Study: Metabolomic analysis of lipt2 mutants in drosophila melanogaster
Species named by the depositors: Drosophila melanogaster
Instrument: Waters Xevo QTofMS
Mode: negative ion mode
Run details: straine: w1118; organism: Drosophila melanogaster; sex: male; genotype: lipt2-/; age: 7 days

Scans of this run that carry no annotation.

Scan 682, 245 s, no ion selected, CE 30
59.0149 100
70.9447 32
75.0137 12
78.9618 12
92.9237 16
94.9266 19
108.9020 49
110.9036 40
111.0788 96
141.0229 32
156.0766 96
156.9922 16
164.0742 20
170.8401 16
173.1020 16
174.0993 95
199.0400 18
217.0049 16

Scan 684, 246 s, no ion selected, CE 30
59.0137 96
70.9473 35
72.9447 16
75.0126 37
78.9606 16
92.9313 21
103.0583 16
108.9044 39
111.0811 33
118.9227 16
132.9518 16
141.0201 20
156.0748 71
164.0771 16
172.8331 23
174.1003 100
216.9958 20
217.0336 20

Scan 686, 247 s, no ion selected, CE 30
59.0155 83
70.9507 19
72.9484 14
75.0165 14
78.9613 19
92.9310 24
94.9280 43
108.9033 81
110.9026 33
111.0769 43
112.8984 14
118.9166 14
141.0153 22
156.0792 48
156.9815 24
174.0993 100
199.0413 29
217.0024 31

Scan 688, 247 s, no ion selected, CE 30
59.0139 100
70.9480 36
72.9419 13
92.9288 23
94.9292 13
100.9236 10
108.9048 43
110.9017 26
111.0801 26
116.9334 20
135.0336 13
141.0187 20
156.0784 28
156.9859 23
160.8528 13
166.0114 13
174.0969 43
217.0040 23

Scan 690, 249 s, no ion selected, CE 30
59.0142 100
70.9496 32
72.9443 32
74.9382 32
92.9301 37
94.9268 46
96.9680 21
100.9314 16
108.9091 70
110.8995 32
118.9154 21
135.0435 26
141.0202 47
156.0711 21
156.9908 21
173.0069 21
200.1112 21
216.9984 26

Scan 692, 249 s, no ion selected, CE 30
59.0175 100
70.9424 25
72.9425 25
89.0308 9
92.9320 38
94.9225 12
99.9256 9
108.9024 44
110.8992 44
116.9626 10
141.0218 28
156.9862 19
160.8448 9
162.8361 12
166.0200 9
173.0051 9
217.0050 38
258.7686 9

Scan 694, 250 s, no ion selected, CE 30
59.0140 100
70.9483 50
72.9460 28
78.9588 50
92.9316 26
94.9222 28
108.9056 61
110.9013 43
112.9856 22
116.9685 28
118.9211 28
132.9425 17
141.0161 35
150.9524 17
156.9826 39
162.8493 18
216.9984 28
244.7914 22

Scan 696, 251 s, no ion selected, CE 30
59.0183 100
70.9494 28
92.9294 54
94.9232 17
96.9635 17
100.9375 17
108.9094 63
110.9016 22
116.9745 33
118.9285 28
132.9433 38
141.0136 27
142.9733 17
156.9918 61
159.0020 17
170.8362 22
173.0248 28
200.1061 18

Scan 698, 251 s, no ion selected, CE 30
59.0175 89
70.9460 17
78.9603 17
92.9275 33
96.9691 17
100.9328 22
108.9081 100
110.8946 51
116.9268 17
116.9763 39
118.9700 17
141.0182 50
156.9975 22
160.8418 39
173.0107 22
200.0942 22
216.9958 35
337.0780 28

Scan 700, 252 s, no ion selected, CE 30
59.0150 100
70.9394 32
72.9444 47
78.9580 40
92.9318 87
94.9279 32
96.9635 24
102.9602 24
108.9052 95
110.8996 79
112.8956 32
116.9798 40
132.9458 32
156.9823 47
160.8452 40
162.8412 32
200.0934 32
217.0439 37

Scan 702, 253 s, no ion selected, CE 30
59.0162 100
70.9423 24
72.9357 26
78.9603 18
92.9273 43
94.9216 18
101.0249 18
108.9015 79
110.8948 37
112.9027 24
118.9210 49
141.0211 73
156.9869 37
160.8466 37
217.0108 37
226.8256 24
337.0788 55
538.5032 24

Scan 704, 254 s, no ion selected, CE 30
59.0135 100
70.9442 36
72.9454 48
92.9245 42
99.9233 24
108.9009 60
110.9000 48
112.8953 36
118.9239 30
135.0213 24
141.0132 60
156.9882 45
160.8528 24
170.8407 30
173.0055 24
203.8331 24
258.7580 24
337.0788 57

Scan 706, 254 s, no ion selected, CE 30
59.0144 100
70.9444 19
72.9430 42
78.9607 23
92.9209 33
94.9263 37
96.9742 19
102.9546 19
108.9019 51
110.8983 60
128.0349 19
132.9403 19
141.0175 44
162.8432 23
170.8287 19
200.1018 19
216.9975 38
337.0905 23

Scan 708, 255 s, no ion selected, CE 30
59.0133 100
72.9453 16
92.9301 44
94.9297 24
100.9309 16
108.9044 36
110.8991 24
112.8891 16
116.9225 20
127.0027 16
128.0263 28
141.0176 28
142.9695 16
156.9853 27
160.8454 16
168.8398 19
217.0051 20
337.0897 40

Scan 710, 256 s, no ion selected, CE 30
59.0155 100
70.9493 23
72.9454 35
74.9434 15
92.9275 32
100.9283 20
108.9034 75
110.8976 40
118.9234 30
128.0383 90
141.0116 20
156.9884 25
160.8416 20
164.8294 25
173.0151 20
200.0925 20
217.0044 52
337.0797 20

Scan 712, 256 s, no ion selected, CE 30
59.0155 73
70.9430 27
92.9297 50
94.9306 32
108.9032 77
110.8978 23
128.0388 100
132.9466 24
135.0248 18
141.0188 32
156.9857 23
160.8406 27
170.8333 27
173.0098 23
185.9958 23
216.9959 41
226.0102 18
337.0800 26

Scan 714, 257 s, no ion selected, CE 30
59.0142 91
70.9456 14
72.9514 14
92.9268 36
108.9010 64
110.8984 64
112.9027 18
116.9720 18
118.9236 18
128.0341 100
141.0164 30
156.9825 32
160.8571 23
162.8430 29
173.0123 18
217.0075 32
226.0042 23
240.7997 18

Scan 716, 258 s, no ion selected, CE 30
59.0172 100
70.9516 23
72.9445 30
78.9583 17
92.9323 23
94.9260 13
96.9687 18
108.9016 40
110.9016 70
116.9735 13
128.0335 80
132.9434 17
141.0203 20
144.8642 20
156.9835 17
160.8469 13
162.8380 23
217.0036 27

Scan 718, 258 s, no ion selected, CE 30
59.0170 100
70.9480 21
72.9448 24
74.9434 12
78.9544 12
89.0216 12
92.9271 28
94.9239 20
108.9023 64
110.9024 28
118.9265 16
128.0382 100
141.0169 24
156.9972 32
172.8345 16
209.0337 16
217.0053 30
258.7518 16

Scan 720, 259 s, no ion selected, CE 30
59.0133 100
70.9445 30
72.9450 27
85.0386 10
92.9295 33
101.0588 13
108.9023 13
110.9051 17
116.9233 13
128.0351 37
132.9409 11
134.9043 12
141.0167 20
147.0706 13
156.9854 26
160.8429 13
217.0015 23
258.7675 17

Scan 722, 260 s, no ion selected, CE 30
59.0171 100
70.9492 13
92.9286 24
94.9276 20
101.0585 37
108.8984 64
110.9002 37
116.9743 17
127.0029 17
128.0333 65
129.0554 13
134.8873 17
141.0156 37
147.0655 30
156.9813 40
162.8389 37
174.9994 13
217.0076 40

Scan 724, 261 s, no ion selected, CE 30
59.0150 100
70.9454 45
72.9461 36
92.9296 64
94.9253 41
101.0599 18
102.0679 18
108.9059 71
110.9050 32
112.8934 25
116.9239 32
116.9766 18
118.9290 18
128.0422 32
141.0149 32
142.9772 23
147.0700 44
156.9816 36

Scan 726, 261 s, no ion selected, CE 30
59.0163 100
70.9445 43
92.9278 29
94.9281 33
101.0621 76
108.9072 44
110.8979 52
112.8991 19
118.9221 19
128.0383 33
129.0592 19
132.9519 19
141.0167 29
142.9744 24
147.0636 33
160.8433 38
173.0197 29
216.9991 39

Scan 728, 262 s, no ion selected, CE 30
59.0148 100
70.9445 33
72.9484 43
87.0463 19
92.9305 67
94.9276 38
101.0519 19
108.9040 86
110.9034 24
116.9240 19
116.9712 26
128.0366 43
129.0595 24
134.8992 18
141.0228 28
147.0695 41
156.9871 38
217.0039 38

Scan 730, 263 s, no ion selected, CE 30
59.0165 100
70.9497 36
72.9508 36
92.9247 40
94.9279 14
101.0624 32
102.9602 14
108.9011 47
110.8993 68
141.0246 36
147.0649 59
156.9857 41
160.8406 23
168.8377 18
172.8309 23
201.8336 18
202.9705 16
217.0113 18

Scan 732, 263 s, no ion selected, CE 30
59.0148 100
70.9481 13
71.0152 13
87.0468 26
92.9284 35
101.0575 21
108.8950 52
110.8958 24
116.9301 18
116.9670 22
126.9973 17
128.0367 22
129.0546 30
141.0171 30
147.0693 35
156.9838 30
162.8303 17
170.8319 17

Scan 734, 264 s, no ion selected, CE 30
59.0133 100
71.0124 41
92.9311 46
94.9277 36
101.0611 22
108.9034 36
110.9035 39
112.9006 26
116.9281 26
116.9744 25
118.9243 20
126.9981 26
133.0500 35
141.0199 21
156.9788 26
160.8506 22
170.8352 22
217.0041 22

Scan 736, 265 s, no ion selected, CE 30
59.0151 100
71.0137 64
72.9445 29
73.0312 16
92.9266 46
94.9277 53
108.9037 79
110.9012 41
116.9254 21
129.0516 16
134.8920 21
141.0244 21
156.9899 21
160.8501 21
162.8365 24
170.8249 21
174.9937 16
217.0024 26

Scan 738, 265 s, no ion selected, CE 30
59.0158 100
70.9479 30
71.0153 38
73.0312 11
92.9282 45
94.9278 23
108.9055 53
110.8960 25
118.9235 19
126.9929 19
132.9489 15
133.0555 30
134.9309 12
141.0146 33
156.9834 30
160.8460 23
173.0075 18
217.0115 30

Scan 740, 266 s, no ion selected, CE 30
59.0147 100
70.9476 24
71.0158 57
92.9296 43
94.9267 29
100.9314 14
102.9651 14
108.9064 36
116.9291 33
116.9766 19
118.9231 30
133.0522 48
141.0169 29
156.9848 38
160.8412 33
162.8395 27
170.8296 19
216.9945 48

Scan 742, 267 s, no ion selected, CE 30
59.0162 100
60.0213 14
71.0111 14
72.9415 14
78.9506 14
89.0214 18
92.9333 32
94.9250 21
108.9046 59
110.9040 18
116.9279 18
116.9699 27
133.0541 27
141.0178 36
156.9911 23
162.8429 23
202.9880 18
217.0030 27

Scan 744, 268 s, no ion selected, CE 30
59.0164 100
70.9456 25
71.0096 19
87.0118 19
92.9282 31
94.9267 38
108.8992 64
110.8963 19
118.9236 62
118.9550 23
132.9480 31
133.0455 31
141.0171 38
142.9774 19
156.9858 69
162.8370 25
172.8379 30
217.0056 44

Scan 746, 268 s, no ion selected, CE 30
59.0146 100
70.9480 31
72.9439 25
92.9314 47
94.9250 25
101.0269 19
102.9538 31
108.9012 62
110.9020 56
112.9864 19
118.9253 44
126.9970 31
141.0122 50
156.9783 38
160.8435 44
173.0110 38
200.0974 25
219.8413 32

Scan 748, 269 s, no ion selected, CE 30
59.0150 100
70.9514 11
87.0073 11
92.9268 15
94.9396 15
96.9659 15
100.9332 11
108.9031 37
110.9005 18
116.9765 25
118.9228 37
132.9519 11
141.0166 20
156.9873 15
160.8434 15
162.8339 18
170.8225 18
202.9790 18

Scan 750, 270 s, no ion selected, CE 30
59.0131 95
70.9471 61
72.9447 27
92.9353 47
94.9269 27
108.8984 54
110.9008 47
116.9837 34
118.9231 41
141.0104 55
156.9908 47
160.8466 41
162.8318 27
164.8364 27
168.8451 34
173.0107 27
202.9849 34
217.0052 100

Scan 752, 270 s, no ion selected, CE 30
59.0155 100
70.9389 11
72.9469 21
94.9241 17
108.9023 38
110.9012 23
116.9263 17
116.9802 27
118.9143 21
141.0112 26
156.9866 48
160.8361 16
162.8339 17
164.8288 14
168.8377 14
170.8266 25
216.9932 21
219.8451 14

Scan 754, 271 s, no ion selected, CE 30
59.0137 100
63.7009 11
70.9492 15
72.9480 11
92.9264 29
96.9661 15
100.9338 16
108.9037 44
110.9049 15
116.9265 29
118.9229 22
127.0047 18
141.0158 29
156.9889 33
162.8400 15
164.8400 18
202.9958 15
217.0010 51

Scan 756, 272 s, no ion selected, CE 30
59.0156 100
60.0166 11
70.9504 15
72.9489 26
74.9397 11
89.0252 14
92.9311 22
94.9225 15
108.9057 42
110.8940 30
116.9268 15
118.9206 24
126.9934 19
141.0143 41
142.9685 15
156.9929 17
160.8451 26
170.8278 19

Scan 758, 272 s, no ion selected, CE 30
59.0142 100
70.9476 14
71.0136 14
72.9498 14
87.0143 14
92.9278 19
94.9234 14
108.9091 24
110.8980 14
112.9812 14
116.9796 14
132.9416 24
141.0185 45
156.9922 27
162.8278 19
165.0013 19
173.0122 19
217.0031 29

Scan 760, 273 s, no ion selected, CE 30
59.0132 100
70.9477 22
74.9425 13
92.9309 39
94.9282 22
102.9551 17
108.9033 43
110.9025 22
116.9731 19
118.9713 17
141.0142 30
142.9804 17
156.9865 57
162.8395 22
170.8268 17
173.0053 17
201.8354 20
217.0080 74

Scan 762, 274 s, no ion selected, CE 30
59.0116 100
70.9486 27
72.9443 33
92.9289 32
94.9239 33
96.9691 20
100.9334 33
108.9097 27
110.9027 27
118.9229 43
132.9398 27
141.0148 53
156.9911 57
160.8438 47
162.8486 27
170.8390 33
217.0059 40
219.8469 40

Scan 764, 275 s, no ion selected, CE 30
59.0180 100
70.9507 22
72.9444 11
78.9631 11
92.9268 30
94.9336 19
100.9335 11
108.9006 26
110.8965 33
116.9291 26
127.0027 19
141.0231 30
156.9918 33
160.8399 15
162.8464 22
174.9919 15
203.8358 15
217.0050 22

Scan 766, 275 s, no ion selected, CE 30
59.0144 100
70.9460 23
72.9402 27
87.0102 29
92.9299 52
94.9280 14
96.9761 19
100.9349 14
108.9020 80
110.8994 29
116.9744 24
118.9269 29
126.9979 19
141.0188 67
156.9878 24
160.8486 24
201.8399 19
216.9893 24

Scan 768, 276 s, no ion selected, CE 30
59.0160 100
70.9471 16
78.9586 12
87.0164 16
87.0498 23
92.9355 24
94.9237 19
96.9703 19
108.9000 41
110.9036 24
118.9208 18
127.0099 16
132.9371 14
141.0110 31
156.9919 36
160.8387 20
162.8494 24
217.0070 60

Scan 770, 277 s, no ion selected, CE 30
59.0162 100
78.9545 26
87.0021 26
87.0420 21
92.9348 37
94.9250 32
96.9662 37
101.0650 16
102.9597 26
108.9006 26
110.8959 37
112.8967 16
127.0139 26
156.9940 44
160.8463 26
173.0152 21
201.8375 26
217.0049 26

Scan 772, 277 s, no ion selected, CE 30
59.0152 100
69.0366 14
70.9525 14
72.9459 15
78.9572 22
87.0131 19
92.9338 28
94.9292 33
108.9029 47
110.8996 28
113.0346 14
116.9335 31
141.0136 28
147.0638 22
172.8360 19
202.9811 23
217.0097 28
322.0392 28

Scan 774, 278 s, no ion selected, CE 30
59.0142 100
78.9567 23
87.0463 19
92.9288 24
94.9272 34
96.9653 19
102.9443 19
108.9081 33
116.9311 23
129.0534 28
141.0196 52
142.9721 23
147.0710 28
156.9889 27
160.8425 28
184.8314 23
217.0109 45
322.0485 33

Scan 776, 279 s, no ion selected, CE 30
59.0145 100
70.9496 17
72.9481 17
87.0092 23
92.9294 46
94.9260 40
108.9042 34
110.9029 45
116.9707 40
118.9527 25
129.0613 28
141.0186 28
156.9840 28
160.8421 37
168.8364 28
170.8336 23
201.8235 23
216.9934 41

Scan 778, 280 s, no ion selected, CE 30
59.0155 100
70.9472 19
72.9433 24
78.9599 24
87.0109 40
92.9358 35
108.8996 41
118.9172 19
118.9668 29
126.9976 19
129.0554 29
132.9461 24
141.0211 51
147.0668 19
156.9884 57
160.8354 29
162.8449 29
217.0016 67

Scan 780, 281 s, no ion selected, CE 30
59.0151 100
72.9448 21
78.9604 21
87.0090 39
92.9273 32
94.9217 14
96.9674 25
108.8981 27
110.8926 19
115.0139 11
116.9305 11
141.0131 43
142.9688 14
156.9906 21
162.8489 25
173.0233 14
217.0025 54
322.0399 21

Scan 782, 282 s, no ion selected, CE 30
59.0148 100
78.9566 16
87.0117 32
92.9276 27
94.9305 16
100.9367 16
108.8981 28
110.9000 20
116.9331 16
116.9820 16
118.9285 20
141.0164 60
156.9892 32
160.8419 16
162.8342 20
170.8248 24
201.8472 20
217.0048 40

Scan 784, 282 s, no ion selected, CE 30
59.0152 100
70.9539 11
72.9418 11
73.0276 11
78.9574 11
87.0025 20
92.9298 36
94.9341 23
102.9543 11
108.9026 36
110.8980 21
118.9722 11
132.9347 13
141.0202 39
156.9875 21
160.8395 21
168.8331 18
217.0026 39

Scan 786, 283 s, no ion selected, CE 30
59.0171 100
70.9493 20
71.0137 15
72.9422 30
78.9509 15
87.0109 40
92.9370 25
96.9680 15
108.9057 80
110.9100 30
141.0172 75
142.9720 43
156.9892 35
160.8394 30
173.0189 20
201.8404 25
202.9821 35
217.0097 40

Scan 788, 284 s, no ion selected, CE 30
59.0149 100
70.9502 23
72.9432 23
78.9560 19
87.0075 12
89.0223 15
92.9334 37
94.9312 12
108.9036 32
110.9036 37
132.9488 23
141.0170 32
156.9918 27
160.8384 15
162.8460 15
173.0094 15
201.8357 15
421.0849 15

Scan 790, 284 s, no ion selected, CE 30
59.0172 100
70.9400 23
78.9604 12
87.0119 46
92.9281 15
94.9282 23
100.9424 12
102.9564 19
108.9021 38
110.8979 15
116.9186 12
118.9199 15
141.0166 36
157.0006 15
168.8380 15
174.9935 19
192.9576 15
217.0080 27

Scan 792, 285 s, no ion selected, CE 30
59.0172 100
70.9468 16
72.9427 16
87.0052 31
92.9263 43
108.9008 28
110.8951 16
118.9251 16
127.0003 24
132.9430 16
137.0190 16
141.0125 30
156.9887 20
160.8366 20
162.8394 24
173.0170 16
202.9924 16
216.9995 44

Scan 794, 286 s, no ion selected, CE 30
59.0138 100
70.9447 25
72.9500 21
78.9579 49
87.0089 58
92.9324 42
96.9751 26
108.9039 68
110.9010 37
116.9112 17
116.9790 20
118.9193 68
127.0078 21
141.0165 53
160.8488 32
172.8497 21
217.0346 18
421.0764 32

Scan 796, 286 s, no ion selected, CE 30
59.0180 100
70.9501 34
72.9486 13
78.9582 17
87.0084 33
94.9312 14
108.9061 30
110.9045 20
118.9245 13
132.9466 16
141.0122 20
156.9853 37
160.8416 17
162.8398 23
173.0080 13
174.9924 13
217.0035 20
421.0825 13

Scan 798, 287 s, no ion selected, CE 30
59.0129 89
70.9472 33
87.0065 100
92.9261 50
94.9236 17
102.9620 17
108.9015 50
110.8939 28
116.9659 28
119.0339 28
132.9423 22
141.0110 28
141.0361 28
142.9777 22
144.9658 22
156.9831 78
174.9882 28
217.0042 61

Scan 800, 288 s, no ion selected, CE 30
59.0150 100
60.0248 11
72.9445 11
78.9559 11
87.0077 38
94.9243 18
102.9526 18
108.9029 25
110.8998 32
116.9284 21
116.9716 14
118.9231 25
141.0137 43
156.9962 21
160.8410 14
172.8615 14
179.0679 14
192.9578 18
